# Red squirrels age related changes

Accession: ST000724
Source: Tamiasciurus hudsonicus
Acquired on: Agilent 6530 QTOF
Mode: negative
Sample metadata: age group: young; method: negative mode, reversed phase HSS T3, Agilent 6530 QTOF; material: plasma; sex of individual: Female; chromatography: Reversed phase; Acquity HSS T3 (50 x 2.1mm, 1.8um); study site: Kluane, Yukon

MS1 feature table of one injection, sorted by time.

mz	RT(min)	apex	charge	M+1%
565.264	16.20	4.9e3	1	33
555.235	16.20	2.0e3	1	33
669.276	16.24	2.8e3	1	34
493.241	16.24	1.8e3	-	-
507.228	16.25	3.3e3	1	30
346.254	16.25	1.6e3	-	-
345.227	16.26	3.5e3	-	-
367.244	16.26	3.0e3	1	30
401.217	16.29	7.6e3	1	26
351.217	16.30	2.7e3	-	-
187.133	16.30	2.0e3	-	-
345.169	16.33	1.7e3	-	-
134.865	16.34	1.9e3	-	-
527.274	16.35	3.2e3	1	36
559.288	16.35	2.9e3	1	32
523.255	16.35	1.8e3	1	36
335.145	16.35	1.6e3	2	52
689.304	16.37	3.2e3	1	49
775.680	16.39	4.7e3	1	21
229.144	16.39	2.3e3	-	-
671.292	16.40	2.1e3	1	43
509.248	16.40	4.4e3	1	32
402.220	16.43	1.9e3	-	-
429.207	16.45	2.5e3	1	28
265.851	16.46	1.8e3	-	-
493.244	16.49	6.0e3	1	33
263.072	16.50	2.3e3	-	-
219.847	16.51	2.2e3	-	-
415.198	16.54	5.3e3	1	23
275.166	16.55	7.4e3	1	23
509.268	16.58	2.1e3	-	-
514.284	16.59	3.8e3	-	-
427.196	16.61	8.9e3	1	23
530.280	16.61	6.1e3	1	37
287.612	16.61	1.7e3	2	39
509.254	16.64	3.5e3	1	28
413.218	16.64	3.5e3	1	31
335.222	16.65	1.9e3	1	35
335.219	16.67	1.6e3	-	-
579.243	16.68	1.6e3	1	43
321.167	16.69	2.4e3	1	21
646.323	16.70	8.1e3	1	39
211.133	16.70	2.4e3	-	-
229.144	16.72	1.0e4	1	16
365.229	16.73	2.1e3	-	-
509.262	16.74	2.8e3	-	-
399.232	16.75	5.1e3	1	22
335.222	16.75	2.2e3	1	33
381.227	16.75	2.1e3	1	22
495.260	16.75	6.6e3	1	36
231.160	16.77	1.8e3	-	-
349.199	16.80	1.7e3	1	32
347.173	16.81	3.8e3	-	-
637.358	16.81	1.9e3	1	40
345.228	16.82	3.0e3	1	24
255.160	16.87	6.4e3	1	17
333.207	16.89	8.9e3	1	22
493.244	16.89	3.9e3	1	36
507.225	16.89	3.0e3	1	26
427.184	16.89	1.7e3	1	31
215.869	16.90	2.6e3	-	-
401.198	16.90	2.2e3	1	27
327.211	16.91	2.8e3	1	29
207.051	16.92	1.7e3	-	-
327.171	16.93	3.8e3	-	-
514.285	16.93	2.1e3	1	36
365.210	16.94	4.6e3	-	-
387.194	16.94	2.1e3	-	-
397.220	16.95	4.4e3	1	19
347.179	16.95	2.5e3	-	-
514.281	16.95	2.0e3	-	-
367.208	16.95	1.9e3	-	-
429.205	16.95	3.2e3	-	-
513.270	16.95	2.1e3	-	-
337.237	16.97	2.3e3	-	-
383.242	16.98	1.6e3	-	-
479.151	16.99	2.7e3	-	-
403.136	16.99	1.8e3	-	-
687.359	17.00	5.9e3	-	-
401.137	17.00	5.1e3	-	-
379.154	17.00	4.3e3	1	21
709.342	17.00	2.1e3	1	46
525.268	17.00	1.9e3	-	-
473.136	17.00	1.8e3	-	-
231.159	17.01	2.2e3	-	-
347.173	17.02	5.4e3	1	19
511.261	17.04	2.7e3	1	43
330.180	17.04	2.6e3	-	-
265.851	17.04	1.8e3	-	-
509.272	17.05	4.5e3	1	34
335.222	17.06	5.3e3	1	22
327.217	17.06	4.4e3	1	19
381.226	17.06	2.2e3	1	30
175.022	17.06	1.7e3	-	-
407.278	17.07	3.3e3	1	23
498.289	17.08	7.3e3	1	38
431.216	17.08	1.7e3	-	-
413.218	17.10	6.4e3	1	29
495.261	17.10	2.8e3	-	-
285.207	17.10	8.8e3	1	16
